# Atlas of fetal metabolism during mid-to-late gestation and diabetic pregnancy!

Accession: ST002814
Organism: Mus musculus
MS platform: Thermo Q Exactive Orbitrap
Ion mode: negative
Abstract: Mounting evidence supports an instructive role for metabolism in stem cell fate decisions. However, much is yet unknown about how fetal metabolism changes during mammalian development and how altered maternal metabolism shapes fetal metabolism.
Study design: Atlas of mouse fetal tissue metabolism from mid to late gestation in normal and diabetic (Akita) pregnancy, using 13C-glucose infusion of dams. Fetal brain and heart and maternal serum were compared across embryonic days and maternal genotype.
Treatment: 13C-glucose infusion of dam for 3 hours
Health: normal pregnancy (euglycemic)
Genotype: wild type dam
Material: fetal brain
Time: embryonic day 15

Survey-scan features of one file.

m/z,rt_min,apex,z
291.054,12.30,5.0e4,-
287.038,12.30,4.6e4,-
182.929,12.30,4.0e4,-
243.080,12.30,3.8e4,-
269.072,12.30,3.7e4,-
241.085,12.30,3.7e4,-
285.037,12.30,3.7e4,-
293.175,12.30,2.0e4,-
381.202,12.30,1.9e4,-
160.024,12.30,1.8e4,-
265.045,12.30,1.7e4,-
188.092,12.30,1.4e4,-
94.982,12.30,1.4e4,-
182.899,12.36,9.6e4,-
462.002,12.36,7.9e4,-
510.131,12.36,4.8e4,-
209.008,12.36,3.5e4,-
331.183,12.36,3.5e4,-
182.979,12.36,3.3e4,-
532.113,12.36,3.0e4,-
483.983,12.36,2.9e4,-
182.946,12.36,2.8e4,-
238.107,12.36,2.8e4,-
184.060,12.36,2.3e4,-
296.007,12.36,2.3e4,-
212.088,12.36,2.0e4,-
111.007,12.41,2.7e5,-
440.020,12.41,1.3e5,-
510.115,12.41,4.0e4,1
461.988,12.41,3.6e4,-
526.094,12.41,3.5e4,-
504.113,12.41,3.3e4,-
301.915,12.41,2.5e4,-
729.055,12.41,2.3e4,-
157.060,12.41,1.7e4,-
320.077,12.46,2.3e5,-
324.074,12.46,2.0e5,-
195.032,12.46,1.5e5,1
358.017,12.46,1.0e5,-
320.019,12.46,8.7e4,-
320.092,12.46,8.4e4,-
173.008,12.46,8.4e4,-
488.135,12.46,6.6e4,1
320.098,12.46,6.2e4,-
302.065,12.46,5.4e4,-
320.108,12.46,5.0e4,-
761.087,12.46,3.5e4,-
326.081,12.46,3.4e4,-
159.548,12.46,2.7e4,-
302.074,12.46,2.7e4,-
113.014,12.46,2.6e4,-
579.988,12.46,2.5e4,-
783.068,12.46,2.3e4,-
172.024,12.46,2.0e4,-
478.004,12.46,1.7e4,-
135.044,12.46,1.6e4,-
241.216,12.46,1.6e4,-
170.081,12.46,1.6e4,-
302.084,12.46,1.4e4,-
418.038,12.52,2.6e5,1
110.023,12.52,2.5e5,1
685.095,12.52,2.1e5,1
137.531,12.52,1.8e5,-
172.060,12.52,1.5e5,-
80.015,12.52,1.3e5,-
284.040,12.52,1.1e5,1
984.180,12.52,9.9e4,1
182.937,12.52,9.7e4,-
531.148,12.52,9.4e4,1
679.082,12.52,8.5e4,1
325.078,12.52,8.2e4,-
380.028,12.52,7.9e4,-
196.060,12.52,7.7e4,-
490.123,12.52,6.8e4,-
150.521,12.52,6.7e4,-
423.038,12.52,6.7e4,-
358.008,12.52,6.5e4,-
701.061,12.52,6.4e4,-
129.027,12.52,5.0e4,-
501.015,12.52,4.7e4,-
665.089,12.52,4.6e4,-
112.011,12.52,4.4e4,-
306.064,12.52,3.7e4,-
223.087,12.52,3.5e4,-
184.934,12.52,2.9e4,-
362.017,12.52,2.7e4,-
107.520,12.52,2.6e4,-
354.022,12.52,2.5e4,-
213.063,12.52,2.4e4,-
874.198,12.52,2.3e4,-
441.968,12.52,2.3e4,-
75.513,12.52,2.2e4,-
94.969,12.52,2.0e4,-
138.033,12.52,1.9e4,-
191.047,12.52,1.9e4,-
93.033,12.52,1.8e4,-
441.983,12.52,1.7e4,-
99.007,12.52,1.5e4,-
190.948,12.52,1.5e4,-
80.266,12.52,1.4e4,-
502.011,12.57,1.5e5,1
182.956,12.57,8.4e4,-
707.075,12.57,7.1e4,1
319.984,12.57,7.0e4,-
440.007,12.57,6.8e4,-
302.188,12.57,5.6e4,-
398.038,12.57,5.3e4,-
362.029,12.57,4.5e4,-
346.057,12.57,4.1e4,-
723.044,12.57,3.3e4,-
852.216,12.57,2.8e4,-
159.579,12.57,2.4e4,-
159.065,12.57,1.9e4,-
129.515,12.57,1.6e4,-
745.025,12.57,1.6e4,-
512.105,12.57,1.6e4,-
191.089,12.57,1.5e4,-
221.181,12.57,1.5e4,-
364.025,12.63,2.6e5,1
380.000,12.63,4.7e4,-
553.131,12.63,4.5e4,-
244.165,12.63,2.9e4,-
535.994,12.63,2.7e4,-
446.016,12.63,2.6e4,-
102.063,12.63,2.2e4,-
575.112,12.63,2.1e4,-
319.993,12.68,1.4e5,-
386.007,12.68,6.4e4,-
364.013,12.68,4.3e4,-
184.987,12.68,3.6e4,-
306.166,12.68,3.6e4,-
184.951,12.68,2.8e4,-
301.989,12.68,2.6e4,-
379.989,12.68,2.3e4,-
557.976,12.68,2.0e4,-
365.014,12.68,2.0e4,-
457.018,12.68,1.4e4,-
115.919,12.74,1.7e4,-
291.054,12.74,1.7e4,-
195.904,12.79,2.1e5,1
272.882,12.79,1.9e5,-
117.927,12.79,1.2e5,-
192.910,12.79,6.7e4,-
494.172,12.79,5.3e4,-
196.902,12.79,5.1e4,-
516.155,12.79,5.0e4,-
273.882,12.79,3.5e4,-
184.894,12.79,3.4e4,-
336.897,12.79,3.2e4,-
350.859,12.79,3.0e4,-
94.955,12.79,2.5e4,-
274.880,12.79,1.9e4,-
197.957,12.79,1.6e4,-
319.062,12.85,1.5e5,-
182.990,12.85,1.0e5,-
114.933,12.85,4.6e4,-
290.893,12.85,3.2e4,-
538.137,12.85,3.1e4,-
112.936,12.85,2.8e4,-
156.065,12.85,1.8e4,-
116.941,12.85,1.5e4,-
182.896,12.91,9.9e4,-
341.190,12.91,5.7e4,-
173.080,12.91,3.5e4,-
124.006,12.91,2.5e4,-
175.023,12.91,1.5e4,-
172.982,12.91,1.5e4,-
194.945,12.91,1.4e4,-
154.061,12.96,5.5e4,-
173.127,12.96,5.4e4,-
173.042,12.96,5.1e4,-
173.095,12.96,4.3e4,-
182.930,12.96,3.7e4,-
173.109,12.96,2.1e4,-
173.093,12.96,1.6e4,-
385.160,12.96,1.5e4,-
373.065,12.96,1.4e4,-
347.215,13.01,2.0e5,1
154.946,13.01,1.8e5,-
235.078,13.01,1.4e5,1
293.062,13.01,9.9e4,1
279.068,13.01,9.2e4,-
174.101,13.01,8.6e4,-
271.081,13.01,8.5e4,-
257.086,13.01,8.2e4,1
391.179,13.01,8.1e4,-
178.058,13.01,7.8e4,-
384.191,13.01,7.7e4,1
521.326,13.01,7.5e4,1
198.953,13.01,5.4e4,-
211.059,13.01,4.2e4,-
156.076,13.01,3.9e4,-
543.309,13.01,3.7e4,-
343.062,13.01,3.6e4,-
445.191,13.01,3.3e4,-
467.173,13.01,2.7e4,-
565.291,13.01,2.4e4,-
295.041,13.01,2.3e4,-
475.161,13.01,2.3e4,-
170.100,13.01,2.3e4,-
391.166,13.01,2.1e4,-
174.961,13.01,1.9e4,-
489.156,13.01,1.8e4,-
317.023,13.01,1.7e4,-
580.284,13.01,1.4e4,-
385.172,13.01,1.4e4,-
94.991,13.07,1.8e5,-
301.050,13.07,8.5e4,-
213.083,13.07,7.9e4,-
229.061,13.07,6.5e4,-
253.076,13.07,5.2e4,-
173.044,13.07,4.9e4,-
173.164,13.07,4.8e4,-
315.044,13.07,4.3e4,-
295.032,13.07,4.3e4,-
362.147,13.07,4.3e4,-
173.096,13.07,3.9e4,-
251.093,13.07,2.5e4,-
381.202,13.07,2.2e4,-
251.052,13.07,2.0e4,-
407.047,13.07,1.8e4,-
329.070,13.07,1.8e4,-
233.102,13.07,1.8e4,-
407.142,13.07,1.7e4,-
341.042,13.07,1.6e4,-
173.134,13.07,1.4e4,-
138.986,13.07,1.4e4,-
174.953,13.12,8.9e4,-
173.130,13.12,3.1e4,-
319.048,13.12,2.9e4,-
485.024,13.12,2.3e4,-
335.025,13.12,2.2e4,-
337.026,13.12,1.8e4,-
182.942,13.12,1.8e4,-
155.945,13.12,1.8e4,-
173.113,13.12,1.4e4,-
173.956,13.18,1.3e5,-
182.935,13.18,1.0e5,-
183.029,13.18,9.4e4,-
94.969,13.18,2.5e4,-
182.997,13.18,2.5e4,-
317.873,13.18,2.0e4,-
385.032,13.18,1.4e4,-
232.924,13.29,1.5e5,-
233.923,13.29,2.3e4,-
182.930,13.35,3.9e4,-
234.920,13.35,1.4e4,-
449.103,13.46,2.1e5,1
224.048,13.46,6.0e4,2
471.085,13.46,3.5e4,-
182.897,13.52,8.8e4,-
118.950,13.52,4.2e4,-
136.961,13.52,2.5e4,-
185.029,13.52,1.9e4,-
209.101,13.57,8.1e4,-
220.935,13.57,2.9e4,-
310.901,13.57,2.7e4,-
249.094,13.57,2.2e4,-
192.918,13.57,1.9e4,-
196.927,13.57,1.9e4,-
293.083,13.57,1.6e4,-
286.012,13.57,1.6e4,-
315.065,13.57,1.5e4,-
307.078,13.57,1.5e4,-
280.904,13.63,1.8e4,-
158.943,13.69,5.1e4,-
298.913,13.69,4.1e4,1
292.891,13.69,1.6e4,-
184.937,13.69,1.4e4,-
320.895,13.80,1.8e4,-
152.926,13.80,1.5e4,-
260.873,13.86,1.8e5,-
118.941,13.86,1.0e5,-
282.855,13.86,5.3e4,-
174.946,13.86,3.9e4,-
411.088,13.86,3.1e4,-
137.939,13.86,2.7e4,-
322.847,13.86,1.8e4,-
280.860,13.86,1.6e4,-
300.853,13.86,1.6e4,-
358.849,13.86,1.5e4,-
138.931,13.86,1.5e4,-
471.960,13.86,1.4e4,-
378.842,13.91,2.4e4,-
183.028,13.97,8.9e4,-
208.934,13.97,2.5e4,-
139.006,13.97,2.2e4,-
182.987,14.03,6.6e4,-
170.996,14.15,1.3e5,-
358.837,14.15,2.5e4,-
94.969,14.15,2.4e4,-
362.821,14.21,4.4e4,-
178.914,14.21,2.6e4,-
384.803,14.21,1.8e4,-
158.924,14.27,1.6e5,-
340.839,14.27,1.2e5,-
484.878,14.27,1.8e4,-
388.891,14.27,1.7e4,-
184.989,14.32,3.0e4,-
95.003,14.32,2.4e4,-
94.989,14.38,2.3e4,-
182.956,14.45,8.6e4,-
182.993,14.50,3.7e4,-
136.948,14.50,2.1e4,-
184.895,14.50,2.0e4,-
94.955,14.50,1.9e4,-
416.832,14.50,1.5e4,-
184.986,14.68,3.1e4,-
184.930,14.68,1.9e4,-
182.990,14.74,9.4e4,-
206.046,14.74,8.0e4,-
398.823,14.80,7.3e4,-
313.930,14.80,1.9e4,-
209.892,14.86,2.2e4,-
420.805,14.86,1.5e4,-
194.939,14.91,2.8e4,-
198.908,14.91,1.8e4,-
182.898,14.97,9.6e4,-
183.027,14.97,7.3e4,-
250.036,14.97,6.7e4,-
184.952,15.09,2.3e4,-
183.030,15.21,7.8e4,-
182.999,15.27,2.4e4,-
182.981,15.33,2.2e4,-
268.070,15.33,2.0e4,-
132.983,15.33,1.5e4,-
176.941,15.45,2.8e4,-
182.928,15.45,1.7e4,-
430.872,15.45,1.5e4,-
392.862,15.51,4.8e4,-
74.992,15.56,5.9e4,-
141.965,15.56,1.6e4,-
329.923,15.63,3.8e4,-
185.028,15.63,2.6e4,-
158.975,15.63,2.1e4,-
95.003,15.63,2.0e4,-
182.945,15.63,1.8e4,-
134.960,15.69,4.4e4,-
184.933,15.69,2.9e4,-
182.996,15.69,2.5e4,-
94.969,15.69,2.1e4,-
436.825,15.69,1.8e4,-
106.040,15.69,1.6e4,-
140.964,15.74,1.0e5,-
184.893,15.74,3.1e4,-
75.007,15.80,2.4e5,-
156.942,15.80,1.2e5,-
406.901,15.86,1.8e5,-
183.027,15.86,8.5e4,-
234.932,15.86,1.6e4,-
182.987,15.92,7.1e4,-
372.875,15.92,2.3e4,-
184.930,15.92,1.9e4,-
142.962,15.92,1.5e4,-
212.949,15.92,1.5e4,-
79.955,15.92,1.4e4,-
235.953,15.98,8.1e4,-
148.960,16.03,1.8e4,-
184.952,16.09,2.4e4,-
95.004,16.09,1.9e4,-
251.946,16.15,2.8e4,1
330.921,16.15,2.5e4,-
407.901,16.21,3.4e4,-
184.891,16.27,2.1e4,-
183.027,16.32,6.7e4,-
154.958,16.32,5.4e4,-
185.025,16.32,2.2e4,-
328.924,16.38,2.3e5,-
314.885,16.49,1.2e5,-
182.936,16.49,9.0e4,-
198.948,16.49,1.6e4,-
252.943,16.67,2.3e4,-
276.925,16.67,1.5e4,-
172.969,16.72,2.3e5,-
414.844,16.72,3.7e4,-
408.900,16.72,2.1e4,-
336.867,16.78,3.6e4,-
292.915,16.78,1.8e4,-
270.892,16.78,1.4e4,-
168.960,16.84,2.0e4,-
315.884,16.90,1.7e4,-
118.008,16.95,1.7e4,-
255.918,17.01,1.6e4,-
182.930,17.07,4.4e4,-
152.982,17.07,1.7e4,-
232.949,17.07,1.5e4,-
182.988,17.13,7.6e4,-
156.907,17.13,4.7e4,1
154.971,17.13,3.0e4,-
296.882,17.13,1.4e4,-
183.029,17.19,8.6e4,-
254.918,17.25,1.6e5,-
182.991,17.31,8.9e4,-
354.877,17.31,7.0e4,-
184.986,17.31,3.3e4,-
106.040,17.31,1.6e4,-
254.930,17.31,1.5e4,-
183.027,17.37,7.0e4,-
189.957,17.42,1.6e4,-
182.896,17.48,8.3e4,-
